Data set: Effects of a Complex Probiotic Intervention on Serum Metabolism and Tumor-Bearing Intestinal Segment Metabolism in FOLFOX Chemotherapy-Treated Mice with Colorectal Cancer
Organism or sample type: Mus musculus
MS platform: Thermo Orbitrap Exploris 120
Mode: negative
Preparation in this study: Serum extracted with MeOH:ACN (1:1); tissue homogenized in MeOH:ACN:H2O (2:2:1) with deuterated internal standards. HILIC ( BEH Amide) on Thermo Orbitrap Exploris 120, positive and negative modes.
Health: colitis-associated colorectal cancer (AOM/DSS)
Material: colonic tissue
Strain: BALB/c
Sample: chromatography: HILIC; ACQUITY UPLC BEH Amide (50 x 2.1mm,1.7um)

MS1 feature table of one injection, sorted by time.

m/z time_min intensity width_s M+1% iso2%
480.344 1.97 3.2e5 2 - -
144.066 1.97 2.9e5 3 - -
971.681 1.97 2.4e5 3 - -
784.400 1.97 2.2e5 3 - -
99.021 1.97 1.4e5 19 - -
945.667 1.98 1.3e6 3 49 -
568.360 1.98 1.3e6 4 - -
516.321 1.98 1.0e6 3 23 -
616.345 1.98 8.8e5 4 34 -
734.407 1.98 8.6e5 4 45 -
933.628 1.98 8.1e5 3 - -
576.326 1.98 6.8e5 3 - -
917.592 1.98 5.9e5 3 - -
526.313 1.98 4.9e5 3 - -
261.054 1.98 4.0e5 7 - -
494.324 1.98 3.6e5 3 - -
618.361 1.98 3.1e5 3 - -
1000.473 1.98 2.9e5 3 - -
644.303 1.98 2.6e5 3 - -
488.313 1.98 2.6e5 3 - -
727.413 1.98 2.2e5 3 - -
275.057 1.98 2.1e5 9 - -
474.074 1.98 1.5e5 7 - -
450.261 1.99 1.3e6 4 22 -
929.633 1.99 8.6e5 3 39 -
527.308 1.99 8.2e5 3 - -
146.060 1.99 7.6e5 3 - -
541.326 1.99 5.5e5 4 - -
656.338 1.99 4.3e5 4 - -
529.324 1.99 3.9e5 3 - -
579.376 1.99 3.8e5 3 - -
592.299 1.99 3.5e5 3 - -
943.650 1.99 3.2e5 4 - -
546.316 1.99 3.1e5 3 - -
746.409 1.99 2.4e5 3 - -
537.254 1.99 2.1e5 3 - -
247.062 1.99 1.8e5 15 - -
330.202 2.00 1.2e6 5 19 -
903.618 2.00 7.6e5 3 - -
393.197 2.00 7.0e5 5 19 -
549.290 2.00 5.6e5 3 - -
450.297 2.00 5.5e5 4 - -
556.360 2.00 5.4e5 3 - -
565.264 2.00 3.1e5 3 - -
210.037 2.00 2.8e5 7 - -
389.289 2.00 2.0e5 35 - -
294.178 2.00 1.9e5 7 - -
215.048 2.00 1.5e5 5 - -
641.088 2.00 1.5e5 13 - -
706.377 2.01 1.8e6 3 36 -
590.330 2.01 4.9e5 3 - -
550.313 2.01 4.3e5 3 26 -
566.286 2.01 3.6e5 3 - -
380.141 2.01 2.8e5 4 - -
346.044 2.01 2.2e5 7 - -
901.603 2.01 2.0e5 3 - -
551.086 2.01 1.9e5 3 - -
98.028 2.01 1.7e5 10 - -
728.359 2.01 1.7e5 3 - -
255.042 2.01 1.6e5 3 - -
720.392 2.01 1.5e5 5 - -
501.293 2.02 1.1e6 3 23 -
523.275 2.02 1.1e6 3 29 -
877.602 2.02 8.6e5 3 - -
539.248 2.02 7.2e5 3 26 -
392.032 2.02 6.1e5 9 - -
520.300 2.02 5.2e5 3 - -
109.040 2.02 5.1e5 8 - -
515.308 2.02 4.9e5 3 - -
303.093 2.02 4.5e5 7 - -
536.274 2.02 3.9e5 3 - -
106.041 2.02 3.9e5 13 - -
259.129 2.02 2.9e5 3 - -
231.035 2.02 2.5e5 11 - -
174.001 2.02 2.4e5 13 - -
395.032 2.02 2.2e5 17 - -
350.057 2.02 1.8e5 6 - -
322.124 2.02 1.7e5 3 - -
560.274 2.02 1.7e5 3 - -
270.108 2.02 1.6e5 5 - -
273.170 2.02 1.6e5 7 - -
347.036 2.02 1.5e5 3 - -
196.047 2.02 1.4e5 3 - -
111.020 2.03 1.2e6 4 - -
497.310 2.03 9.9e5 3 30 -
240.098 2.03 6.0e5 9 - -
470.274 2.03 5.2e5 7 29 -
435.208 2.03 3.7e5 3 - -
171.040 2.03 3.5e5 26 - -
418.109 2.03 2.5e5 3 - -
239.986 2.03 2.5e5 3 - -
503.266 2.03 2.4e5 5 - -
95.025 2.03 2.3e5 26 - -
675.359 2.03 2.2e5 4 44 -
227.128 2.03 2.2e5 6 - -
98.020 2.03 2.1e5 4 - -
353.054 2.03 2.0e5 13 - -
136.891 2.03 1.9e5 11 - -
559.311 2.03 1.9e5 3 - -
98.029 2.03 1.9e5 24 - -
159.029 2.03 1.5e5 22 - -
506.309 2.03 1.4e5 5 - -
156.990 2.04 1.4e6 7 - -
201.025 2.04 1.3e6 6 13 16
217.002 2.04 1.3e6 7 7 -
424.282 2.04 1.2e6 3 21 -
188.035 2.04 5.9e5 6 - -
370.230 2.04 2.4e5 8 - -
505.255 2.04 2.2e5 5 - -
489.281 2.04 2.0e5 6 34 -
144.045 2.04 1.9e5 9 - -
443.255 2.04 1.5e5 6 - -
180.027 2.04 1.5e5 5 - -
134.894 2.06 5.6e5 13 - -
184.061 2.06 5.1e5 4 - -
279.134 2.06 3.9e5 6 - -
131.071 2.06 2.4e5 3 - -
492.256 2.06 2.2e5 7 - -
511.325 2.06 2.1e5 3 - -
98.020 2.06 2.0e5 7 - -
115.003 2.06 1.9e5 42 - -
160.061 2.06 1.6e5 3 - -
229.143 2.06 1.4e5 5 - -
151.061 2.07 1.5e6 5 5 -
200.060 2.07 1.1e6 3 - -
104.043 2.07 8.8e5 3 - -
352.050 2.07 8.6e5 9 - -
410.266 2.07 7.9e5 3 - -
287.056 2.07 7.1e5 3 - -
215.072 2.07 5.8e5 2 - -
368.023 2.07 5.3e5 9 - -
147.066 2.07 3.4e5 3 - -
257.175 2.07 2.6e5 5 - -
316.015 2.07 2.3e5 3 - -
133.050 2.07 1.6e5 7 - -
245.084 2.07 1.5e5 5 - -
453.001 2.07 1.5e5 8 - -
325.031 2.07 1.5e5 11 - -
284.061 2.08 6.2e5 10 - -
286.060 2.08 1.7e5 3 - -
257.042 2.08 1.4e5 7 - -
286.176 2.09 1.3e6 3 - -
296.072 2.09 1.0e6 5 8 -
249.078 2.09 8.5e5 5 - -
349.172 2.09 5.4e5 3 - -
248.082 2.09 2.1e5 5 - -
241.118 2.09 1.6e5 7 - -
453.284 2.10 1.4e6 4 26 6
197.066 2.10 2.0e5 4 - -
508.230 2.10 1.9e5 7 - -
407.177 2.10 1.5e5 3 - -
369.227 2.11 1.2e6 9 - -
265.118 2.11 1.1e6 3 17 -
287.186 2.11 8.0e5 4 15 -
305.055 2.11 3.3e5 3 - -
119.947 2.11 3.0e5 22 - -
291.044 2.11 2.8e5 4 - -
255.159 2.11 2.3e5 11 - -
368.049 2.11 2.3e5 3 - -
350.182 2.11 1.6e5 3 - -
335.059 2.11 1.5e5 6 - -
540.329 2.11 1.4e5 3 - -
204.012 2.11 1.3e5 3 - -
247.042 2.12 1.8e5 3 - -
209.948 2.13 8.9e5 16 13 15
496.303 2.13 2.5e5 3 - -
191.082 2.13 2.5e5 4 - -
206.974 2.13 2.4e5 25 - -
225.926 2.13 2.0e5 16 - -
240.035 2.13 1.8e5 35 - -
339.013 2.13 1.7e5 3 - -
162.939 2.16 5.9e5 25 - -
188.971 2.16 2.5e5 7 - -
273.108 2.16 2.0e5 3 - -
172.994 2.16 1.9e5 7 - -
285.170 2.17 1.4e6 3 - -
201.124 2.17 1.2e6 3 9 -
129.030 2.17 1.0e6 4 - -
231.134 2.17 8.7e5 4 11 -
86.024 2.17 5.1e5 4 - -
348.165 2.17 4.7e5 3 - -
273.065 2.17 4.2e5 8 - -
336.061 2.17 4.2e5 7 - -
187.009 2.17 3.7e5 10 20 12
229.144 2.17 3.5e5 4 - -
343.129 2.17 2.8e5 3 - -
269.066 2.17 2.7e5 3 - -
363.151 2.17 2.1e5 3 - -
316.112 2.17 1.6e5 3 - -
406.124 2.17 1.5e5 4 - -
306.070 2.18 4.8e5 4 - -
202.987 2.18 4.6e5 9 - -
336.080 2.18 3.4e5 4 - -
235.108 2.18 2.8e5 4 - -
157.086 2.18 1.6e5 4 - -
187.108 2.18 1.6e5 4 - -
306.057 2.19 4.1e5 5 - -
288.083 2.19 3.9e5 4 - -
322.044 2.19 2.7e5 4 - -
328.039 2.19 2.4e5 4 - -
305.056 2.19 2.3e5 4 - -
278.054 2.19 1.9e5 4 - -
160.040 2.20 1.4e6 3 - -
127.001 2.20 7.1e5 18 - -
204.030 2.20 6.7e5 4 - -
393.161 2.20 4.3e5 5 - -
302.098 2.20 3.9e5 4 - -
305.073 2.20 3.6e5 4 - -
330.166 2.20 3.0e5 6 - -
142.975 2.20 2.4e5 16 - -
255.046 2.20 2.0e5 31 - -
142.050 2.20 1.9e5 5 - -
316.187 2.20 1.5e5 6 - -
157.025 2.21 5.7e5 16 6 -
113.035 2.21 2.7e5 18 - -
393.263 2.21 1.8e5 5 - -
290.060 2.21 1.5e5 6 - -
499.305 2.23 2.7e5 7 38 -
556.360 2.24 2.8e5 3 - -
229.007 2.24 1.9e5 12 - -
294.994 2.24 1.9e5 28 - -
482.324 2.24 1.7e5 3 - -
480.308 2.25 2.6e5 3 - -
230.996 2.25 2.3e5 3 - -
101.981 2.25 1.7e5 17 - -
394.161 2.26 2.9e5 5 26 -
186.077 2.26 1.4e5 3 - -
190.071 2.27 1.8e5 4 - -
249.091 2.28 4.3e5 6 - -
261.124 2.28 2.0e5 6 - -
454.292 2.28 1.8e5 3 - -
143.991 2.29 4.0e5 18 - -
222.951 2.29 2.8e5 22 - -
278.087 2.31 1.5e6 8 11 -
314.064 2.31 1.4e6 8 12 33
572.298 2.32 6.1e5 3 29 -
260.077 2.32 5.1e5 9 12 -
570.281 2.32 4.6e5 3 - -
215.027 2.32 3.6e5 3 - -
212.053 2.32 2.5e5 4 - -
288.039 2.32 1.8e5 3 - -
220.082 2.33 7.0e5 7 8 -
351.139 2.33 4.2e5 4 - -
590.248 2.33 1.6e5 3 - -
228.027 2.33 1.6e5 5 - -
653.243 2.33 1.5e5 3 - -
251.103 2.34 1.1e6 4 14 -
544.266 2.34 1.1e6 4 29 -
231.134 2.34 6.8e5 4 10 -
119.034 2.34 6.5e5 7 - -
242.051 2.34 4.3e5 10 - -
280.103 2.34 3.3e5 5 - -
225.054 2.34 2.3e5 7 - -
547.286 2.34 1.6e5 3 - -
212.022 2.34 1.4e5 3 - -
297.242 2.34 1.4e5 77 - -
117.055 2.35 7.9e5 4 - -
643.287 2.35 6.4e5 3 36 18
480.272 2.35 3.1e5 3 - -
222.097 2.36 8.6e5 4 10 -
621.302 2.36 6.7e5 3 29 -
236.078 2.36 4.4e5 5 - -
162.055 2.36 4.4e5 5 11 -
291.022 2.36 3.7e5 5 - -
288.048 2.36 3.7e5 4 - -
578.344 2.36 2.5e5 3 - -
306.996 2.36 1.9e5 5 - -
304.022 2.36 1.7e5 5 23 -
520.266 2.37 4.7e5 3 30 -
258.074 2.37 3.0e5 4 - -
495.272 2.37 1.6e5 3 - -
299.073 2.37 1.6e5 5 - -
597.302 2.38 3.0e5 3 - -
550.313 2.38 1.7e5 3 - -
166.036 2.40 1.9e6 4 - -
193.071 2.40 8.9e5 4 7 -
595.287 2.40 3.3e5 3 - -
188.082 2.40 2.0e5 5 - -
251.014 2.40 2.0e5 5 - -
546.280 2.41 7.8e5 3 25 -
609.276 2.41 5.7e5 3 27 -
562.253 2.41 4.5e5 3 27 -
625.249 2.41 3.8e5 3 - -
229.032 2.41 2.6e5 4 - -
647.231 2.41 2.2e5 3 - -
606.288 2.41 2.1e5 3 - -
631.257 2.41 1.7e5 3 - -
183.015 2.42 5.5e5 8 - -
518.228 2.42 1.6e5 3 - -
219.977 2.43 6.1e5 14 - -
203.999 2.43 4.2e5 14 - -
283.028 2.43 3.9e5 11 - -
299.005 2.43 3.1e5 12 - -
99.006 2.43 2.5e5 18 - -
381.005 2.43 1.5e5 5 - -
510.282 2.43 1.4e5 3 - -
215.082 2.44 5.0e5 3 14 -
619.287 2.44 3.1e5 3 - -
134.047 2.44 2.9e5 23 - -
236.991 2.44 2.1e5 14 - -
286.002 2.44 1.9e5 14 - -
359.013 2.44 1.6e5 11 - -
301.979 2.44 1.4e5 13 - -
266.084 2.45 8.3e5 3 - -
496.266 2.45 4.9e5 3 - -
681.322 2.45 4.9e5 3 - -
263.110 2.45 3.8e5 3 - -
684.296 2.45 3.6e5 3 - -
201.087 2.45 2.8e5 5 - -
173.092 2.45 2.1e5 5 - -
269.248 2.45 1.4e5 50 - -
597.302 2.46 1.5e6 3 26 -
329.232 2.46 9.0e5 5 17 -
344.082 2.46 7.5e5 4 - -
349.099 2.46 3.6e5 19 - -
390.212 2.46 3.3e5 5 - -
388.085 2.46 2.4e5 3 - -
300.038 2.46 1.4e5 8 - -
201.124 2.47 1.6e6 3 - -
246.074 2.47 1.5e6 3 12 -
147.045 2.47 1.2e6 4 - -
306.082 2.47 1.1e6 4 26 14
256.235 2.47 1.1e6 63 - -
262.048 2.47 7.7e5 4 - -
322.060 2.47 7.2e5 4 - -
249.048 2.47 4.8e5 3 - -
281.113 2.47 3.8e5 3 - -
351.131 2.47 3.8e5 3 - -
367.106 2.47 3.5e5 2 - -
411.139 2.47 3.4e5 3 - -
309.057 2.47 2.7e5 5 - -
404.061 2.47 2.5e5 3 - -
204.063 2.47 2.2e5 3 - -
427.117 2.47 1.8e5 3 - -
265.022 2.47 1.8e5 3 - -
325.034 2.47 1.4e5 3 - -
345.078 2.49 1.6e6 3 11 -
628.169 2.49 1.3e6 3 - -
364.086 2.49 8.6e5 3 14 -
367.060 2.49 5.8e5 3 - -
380.060 2.49 5.4e5 3 - -
601.150 2.49 4.4e5 3 - -
565.174 2.49 4.1e5 3 - -
383.034 2.49 3.8e5 3 - -
719.177 2.49 3.0e5 3 - -
469.143 2.49 2.8e5 3 - -
486.219 2.49 2.4e5 3 - -
485.118 2.49 2.0e5 3 - -
462.062 2.49 2.0e5 3 - -
446.089 2.49 1.6e5 3 - -
340.055 2.49 1.5e5 3 - -
340.042 2.49 1.4e5 3 - -
318.060 2.49 1.3e5 3 - -
436.086 2.50 1.5e6 4 16 -
458.068 2.50 3.5e5 3 - -
116.035 2.50 2.1e5 7 - -
474.042 2.50 1.9e5 3 - -
240.046 2.50 1.5e5 20 - -
199.037 2.51 6.6e5 3 - -
402.087 2.51 5.6e5 6 14 -
102.027 2.51 2.7e5 26 - -
172.061 2.51 2.7e5 6 - -
317.147 2.51 2.3e5 3 - -
302.096 2.51 2.2e5 9 - -
429.060 2.51 1.9e5 5 - -
333.121 2.51 1.9e5 3 - -
377.155 2.51 1.6e5 4 - -
155.046 2.51 1.6e5 9 - -
213.123 2.51 1.6e5 5 - -
272.086 2.51 1.5e5 5 - -
174.977 2.51 1.4e5 6 - -
103.040 2.52 1.9e6 5 - -
221.092 2.52 1.8e6 3 - -
203.045 2.52 1.7e6 7 12 -
212.090 2.52 1.4e6 4 - -
336.061 2.52 1.1e6 4 9 -
292.129 2.52 1.1e6 3 - -
273.065 2.52 1.0e6 5 11 14
293.175 2.52 9.3e5 15 21 -
258.055 2.52 8.6e5 7 9 -
224.067 2.52 7.8e5 6 - -
196.001 2.52 7.8e5 9 - -
226.082 2.52 7.0e5 6 - -
305.055 2.52 6.6e5 7 27 -
289.103 2.52 5.8e5 3 - -
321.050 2.52 5.7e5 5 - -
272.061 2.52 5.7e5 10 - -
368.050 2.52 5.5e5 5 - -
344.953 2.52 5.0e5 4 - -
289.078 2.52 4.9e5 4 - -
87.045 2.52 4.8e5 3 - -
345.021 2.52 4.8e5 3 - -
283.163 2.52 4.6e5 3 - -
343.171 2.52 4.4e5 3 - -
447.137 2.52 4.1e5 2 - -
299.137 2.52 3.9e5 3 - -
416.095 2.52 3.8e5 5 - -
272.033 2.52 3.8e5 6 - -
131.084 2.52 3.4e5 3 - -
227.066 2.52 3.3e5 7 - -
